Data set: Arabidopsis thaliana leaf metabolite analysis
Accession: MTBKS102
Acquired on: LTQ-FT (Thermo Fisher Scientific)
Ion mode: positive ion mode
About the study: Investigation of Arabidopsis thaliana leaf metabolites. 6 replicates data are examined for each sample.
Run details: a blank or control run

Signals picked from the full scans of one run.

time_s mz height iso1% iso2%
2101 953.434 1.7e4 - -
2101 1147.756 1.0e4 - -
2101 309.004 8.6e3 - -
2103 609.264 1.1e4 - -
2104 249.206 1.8e4 - -
2105 311.001 1.3e4 - -
2108 235.184 8.1e3 - -
2109 607.265 1.5e4 - -
2109 236.186 7.6e3 - -
2110 376.031 8.7e3 - -
2110 376.050 4.4e3 - -
2112 249.206 2.0e4 - -
2113 311.001 1.2e4 - -
2114 311.995 1.9e4 - -
2114 307.997 7.1e3 - -
2115 610.294 7.2e3 - -
2119 378.039 1.2e4 - -
2119 818.412 9.4e3 - -
2125 307.996 5.9e3 - -
2125 1125.627 1.0e4 - -
2126 376.041 1.7e4 - -
2126 271.188 1.5e4 - -
2127 1105.663 7.0e3 - -
2129 1101.641 8.6e3 - -
2130 235.177 1.4e4 - -
2131 611.287 1.1e4 - -
2136 1147.757 8.9e3 - -
2136 1104.706 6.0e3 - -
2138 309.004 1.2e4 - -
2138 1101.642 7.2e3 - -
2139 611.288 1.4e4 - -
2140 235.185 8.2e3 - -
2143 311.001 8.9e3 - -
2144 376.031 7.4e3 - -
2152 953.431 1.2e4 - -
2154 376.031 7.0e3 - -
2155 609.264 9.8e3 - -
2155 810.888 8.9e3 - -
2155 1140.655 8.2e3 - -
2156 1147.760 1.1e4 - -
2158 1139.651 1.7e4 - -
2158 818.411 7.2e3 - -
2159 610.294 7.8e3 - -
2159 249.206 1.4e4 - -
2163 609.291 1.2e4 - -
2166 376.031 5.6e3 - -
2168 271.188 1.1e4 - -
2168 311.001 1.1e4 - -
2169 249.206 1.6e4 - -
2170 540.946 1.6e4 - -
2172 1101.644 1.2e4 62 -
2172 810.888 1.2e4 - -
2172 821.906 1.2e4 - -
2176 377.041 1.8e4 - -
2178 611.287 1.1e4 - -
2180 810.386 1.0e4 - -
2181 311.996 1.8e4 - -
2182 1147.750 1.7e4 - -
2183 376.031 5.5e3 - -
2184 1120.730 1.0e4 - -
2187 378.039 1.3e4 - -
2188 1146.754 1.3e4 - -
2190 1125.630 1.1e4 - -
2190 810.889 8.1e3 - -
2192 609.264 8.2e3 - -
2193 1127.691 8.8e3 - -
2196 379.038 1.7e4 - -
2199 309.004 1.3e4 - -
2200 1101.644 7.6e3 - -
2201 607.265 1.3e4 - -
2202 307.995 9.4e3 - -
2203 1147.757 7.3e3 - -
2205 380.036 5.9e3 - -
2207 1120.729 1.5e4 - -
2209 249.206 1.2e4 - -
2210 447.251 9.2e3 - -
2211 1127.690 9.3e3 - -
2215 1109.664 6.5e3 - -
2215 1065.636 1.0e4 - -
2216 1105.665 9.1e3 - -
2218 611.287 1.2e4 - -
2221 1101.644 8.3e3 - -
2222 311.001 1.1e4 - -
2223 236.185 1.8e4 - -
2227 377.041 2.0e4 - -
2227 249.206 1.1e4 - -
2227 810.387 9.2e3 - -
2227 378.028 8.4e3 - -
2228 309.993 5.6e3 - -
2232 379.038 1.8e4 - -
2232 308.003 1.4e4 - -
2232 1140.654 1.1e4 - -
2238 378.039 1.3e4 - -
2238 611.287 1.1e4 - -
2238 309.004 9.8e3 - -
2238 236.185 7.2e3 - -
2238 271.188 1.4e4 - -
2242 810.889 9.3e3 - -
2243 249.206 1.4e4 - -
2243 609.264 1.3e4 - -
2244 1120.727 1.9e4 - -
2246 1105.669 1.4e4 - -
2247 236.185 1.8e4 - -
2251 1120.730 1.1e4 - -
2254 378.039 1.3e4 - -
2254 309.993 7.6e3 - -
2254 376.032 6.7e3 - -
2260 311.001 1.3e4 - -
2266 447.250 1.1e4 - -
2269 271.188 1.1e4 - -
2271 611.287 1.6e4 - -
2271 1105.668 1.6e4 - -
2271 311.001 1.4e4 - -
2271 1101.642 1.2e4 - -
2271 609.264 1.2e4 - -
2271 810.888 8.5e3 - -
2274 249.206 1.1e4 - -
2277 607.265 1.5e4 - -
2277 1120.728 1.2e4 - -
2279 1125.629 1.7e4 - -
2280 378.028 9.1e3 - -
2283 610.296 6.1e3 - -
2284 1118.660 9.4e3 - -
2285 541.281 7.4e3 - -
2292 1105.667 1.6e4 - -
2292 1065.636 1.1e4 - -
2293 810.387 1.5e4 - -
2293 609.264 1.0e4 - -
2297 249.206 1.2e4 - -
2303 1105.668 1.3e4 - -
2303 1124.762 9.9e3 - -
2304 378.039 1.0e4 - -
2304 376.031 6.1e3 - -
2305 309.004 1.2e4 - -
2307 1101.643 9.8e3 - -
2309 311.001 1.3e4 - -
2309 307.995 5.2e3 - -
2314 810.888 8.2e3 - -
2315 378.028 6.0e3 - -
2320 1123.776 6.6e3 - -
2321 811.919 1.9e4 - -
2321 271.188 1.2e4 - -
2321 1140.656 1.0e4 - -
2321 307.996 5.3e3 - -
2325 1106.670 1.2e4 - -
2327 235.177 1.9e4 - -
2327 311.998 7.7e3 - -
2327 376.031 6.6e3 - -
2331 1120.730 1.2e4 - -
2331 1066.640 8.5e3 - -
2332 249.206 1.1e4 - -
2333 307.996 8.0e3 - -
2337 818.411 8.7e3 - -
2337 309.993 6.3e3 - -
2337 376.030 4.8e3 - -
2338 1101.644 1.1e4 92 -
2338 249.206 8.7e3 - -
2341 1065.635 1.7e4 - -
2342 1139.655 1.5e4 - -
2343 607.265 1.7e4 - -
2343 378.039 1.4e4 - -
2348 810.386 1.0e4 - -
2349 1105.667 1.5e4 - -
2349 376.041 1.4e4 - -
2349 271.188 1.2e4 - -
2349 249.206 6.7e3 - -
2358 953.438 1.7e4 - -
2358 377.041 1.5e4 - -
2361 309.004 1.4e4 - -
2361 1120.728 9.9e3 - -
2371 611.287 1.2e4 - -
2371 1109.666 9.6e3 - -
2372 376.041 1.7e4 - -
2372 376.031 6.9e3 - -
2374 249.206 1.1e4 - -
2375 235.184 8.4e3 - -
2377 1120.728 1.3e4 - -
2377 1127.691 1.3e4 - -
2378 810.888 8.3e3 - -
2382 810.387 7.6e3 - -
2383 1109.659 6.5e3 - -
2383 309.993 4.8e3 - -
2384 310.000 1.7e4 - -
2385 307.995 6.2e3 - -
2386 311.001 1.6e4 - -
2386 1066.641 1.1e4 - -
2387 1140.653 1.2e4 - -
2388 611.287 1.1e4 - -
2388 249.206 1.0e4 - -
2390 541.281 1.2e4 - -
2391 271.188 1.1e4 - -
2393 307.996 8.0e3 - -
2394 1101.644 7.8e3 - -
2396 309.993 7.3e3 - -
2398 611.287 9.4e3 - -
2399 309.004 1.1e4 - -
2399 1065.635 7.5e3 - -
2403 1105.667 1.5e4 - -
2403 1127.694 1.2e4 - -
2403 609.264 9.2e3 - -
2404 378.039 1.2e4 - -
2405 1120.730 1.4e4 - -
2405 271.188 1.4e4 - -
2411 607.265 1.4e4 - -
2414 376.042 1.2e4 - -
2414 376.031 6.6e3 - -
2414 380.036 5.7e3 - -
2415 611.287 1.4e4 - -
2415 1065.635 1.1e4 - -
2415 309.993 8.2e3 - -
2426 1140.654 1.3e4 - -
2427 311.995 1.9e4 - -
2427 309.004 1.3e4 - -
2428 271.188 1.2e4 - -
2428 810.889 7.9e3 - -
2428 607.265 1.2e4 - -
2432 609.291 1.8e4 - -
2432 1104.704 8.2e3 - -
2433 610.294 1.2e4 - -
2433 1105.667 1.1e4 - -
2434 1101.643 8.6e3 - -
2435 376.031 6.2e3 - -
2438 609.264 1.1e4 - -
2439 541.281 7.5e3 - -
2441 953.424 1.4e4 - -
2447 611.287 1.1e4 - -
2449 1120.721 1.1e4 - -
2449 249.206 9.0e3 - -
2449 1123.762 7.4e3 - -
2450 810.889 8.6e3 - -
2452 1065.637 1.2e4 - -
2455 1140.655 1.3e4 - -
2456 235.184 7.1e3 - -
2458 541.281 1.2e4 - -
2460 810.386 1.3e4 - -
2465 1105.668 1.0e4 - -
2465 307.996 6.4e3 - -
2466 1101.644 8.7e3 - -
2467 611.287 1.1e4 - -
2471 309.993 8.2e3 - -
2472 1127.691 1.3e4 - -
2472 818.412 1.1e4 - -
2477 607.265 1.4e4 - -
2477 609.264 1.0e4 - -
2478 376.031 5.7e3 - -
2479 271.188 1.1e4 - -
2480 611.287 9.4e3 - -
2482 307.996 7.4e3 - -
2483 380.036 4.3e3 - -
2485 378.039 1.1e4 - -
2487 1065.635 9.7e3 - -
2488 378.028 5.2e3 - -
2494 309.004 1.4e4 - -
2494 1105.667 1.1e4 - -
2494 810.888 7.0e3 - -
2495 271.188 1.1e4 - -
2495 1101.644 5.0e3 - -
2500 311.001 1.4e4 - -
2501 309.993 6.5e3 - -
2502 1120.729 1.3e4 - -
2504 1102.646 6.1e3 - -
2508 271.188 1.1e4 - -
2511 810.889 7.9e3 - -
2514 953.427 1.4e4 - -
2514 541.282 1.0e4 - -
2516 1127.692 9.6e3 - -
2517 376.041 1.5e4 - -
2524 377.041 1.6e4 - -
2525 1101.642 8.2e3 - -
2527 610.293 7.9e3 - -
2527 1105.666 7.6e3 - -
2529 609.264 9.1e3 - -
2530 378.028 8.0e3 - -
2531 311.001 1.5e4 - -
2532 810.386 1.2e4 - -
2537 376.042 1.4e4 - -
2538 541.281 1.3e4 - -
2538 607.265 1.0e4 - -
2540 1127.691 8.7e3 - -
2540 376.031 8.1e3 - -
2541 1101.645 5.7e3 - -
2544 953.420 1.7e4 - -
2550 377.041 1.7e4 - -
2550 1120.728 1.1e4 - -
2555 309.004 1.3e4 - -
2555 236.185 6.8e3 - -
2556 1101.644 9.4e3 - -
2558 378.039 7.7e3 - -
2558 309.993 5.7e3 - -
2561 1140.655 1.1e4 - -
2561 307.996 8.4e3 - -
2562 310.001 1.2e4 - -
2564 609.264 9.8e3 - -
2569 954.616 1.0e4 - -
2572 810.888 9.2e3 - -
2575 380.036 7.8e3 - -
2577 377.041 1.2e4 - -
2582 607.265 1.2e4 - -
2582 309.993 9.6e3 - -
2583 810.388 7.8e3 - -
2584 609.292 1.3e4 - -
2586 1120.728 1.3e4 - -
2588 1140.654 1.3e4 - -
2594 311.997 6.7e3 - -
2595 249.206 1.4e4 - -
2597 1105.670 8.6e3 - -
2597 309.993 7.6e3 - -
2597 1123.548 6.4e3 - -
2598 376.032 4.8e3 - -
2599 311.001 1.8e4 - -
2599 1140.656 1.1e4 - -
2600 611.288 8.0e3 - -
2602 955.622 1.1e4 - -
2602 810.887 8.3e3 - -
2606 378.039 1.1e4 - -
2611 541.281 1.1e4 - -
2616 810.890 8.2e3 - -
2617 1101.645 8.7e3 - -
2627 311.997 4.8e3 - -
2628 811.920 1.6e4 - -
2631 611.287 1.2e4 - -
2631 610.293 7.4e3 - -
2633 378.039 1.4e4 - -
2634 609.264 1.2e4 - -
2634 1101.641 1.0e4 - -
2634 1127.690 9.4e3 - -
2636 380.036 6.0e3 - -
2639 307.996 4.6e3 - -
2641 960.571 9.2e3 - -
2646 613.482 9.8e3 - -
2650 1140.654 1.2e4 - -
2650 307.996 7.5e3 - -
2650 1101.643 1.0e4 - -
2651 309.993 8.6e3 - -
2657 310.000 1.4e4 - -
2657 311.997 7.6e3 - -
2659 811.918 1.5e4 - -
2660 810.387 9.2e3 74 -
2661 307.996 1.2e4 - -
2662 1139.652 2.0e4 71 -
2664 271.188 1.0e4 - -
2667 953.436 1.6e4 - -
2667 960.573 1.2e4 - -
2670 1125.631 1.8e4 - -
2670 377.041 1.8e4 - -
2670 810.443 1.7e4 - -
2672 1101.644 1.1e4 - -
2676 376.042 1.4e4 - -
2681 1125.632 1.3e4 - -
2684 609.264 1.5e4 - -
2689 307.996 6.2e3 - -
2692 953.443 1.4e4 - -
2692 271.188 8.3e3 - -
2694 311.001 2.0e4 - -
2696 810.388 5.9e3 - -
2697 379.038 1.8e4 - -
2703 271.188 1.4e4 - -
2705 1140.656 1.2e4 - -
2706 810.936 1.1e4 - -
2711 811.922 1.1e4 - -
2713 1127.692 1.2e4 - -
2720 377.041 1.7e4 - -
2723 1254.533 1.7e4 - -
2725 271.188 1.1e4 - -
2726 1123.773 9.5e3 - -
2730 1253.530 1.8e4 - -
2731 1109.660 9.5e3 - -
2732 607.265 1.3e4 - -
2733 309.004 1.5e4 - -
2733 609.264 1.0e4 - -
2733 1123.581 8.4e3 - -
2735 271.188 1.3e4 - -
2735 309.993 7.7e3 - -
2736 1123.816 6.8e3 - -
2738 379.039 1.3e4 - -
2739 540.613 1.4e4 - -
2739 607.265 1.2e4 - -
2740 960.574 1.9e4 - -
2743 378.039 1.0e4 - -
2744 311.001 1.3e4 - -
2746 955.619 1.6e4 - -
2748 271.188 1.4e4 - -
2748 378.028 6.1e3 - -
2752 1105.669 9.3e3 - -
2755 1109.663 9.6e3 - -
2757 1123.851 7.8e3 - -
2758 235.185 8.2e3 - -
2759 609.264 1.0e4 - -
2759 309.993 6.3e3 - -
2760 378.039 1.1e4 - -
2761 1123.589 9.1e3 - -
2761 611.287 7.5e3 - -
2766 379.038 1.6e4 - -
2766 1175.622 1.1e4 - -
2766 376.042 1.1e4 - -
2766 1124.784 8.2e3 - -
2769 271.188 1.8e4 - -
2769 607.265 1.7e4 - -
2770 1123.569 7.0e3 - -
2772 1127.692 1.5e4 - -
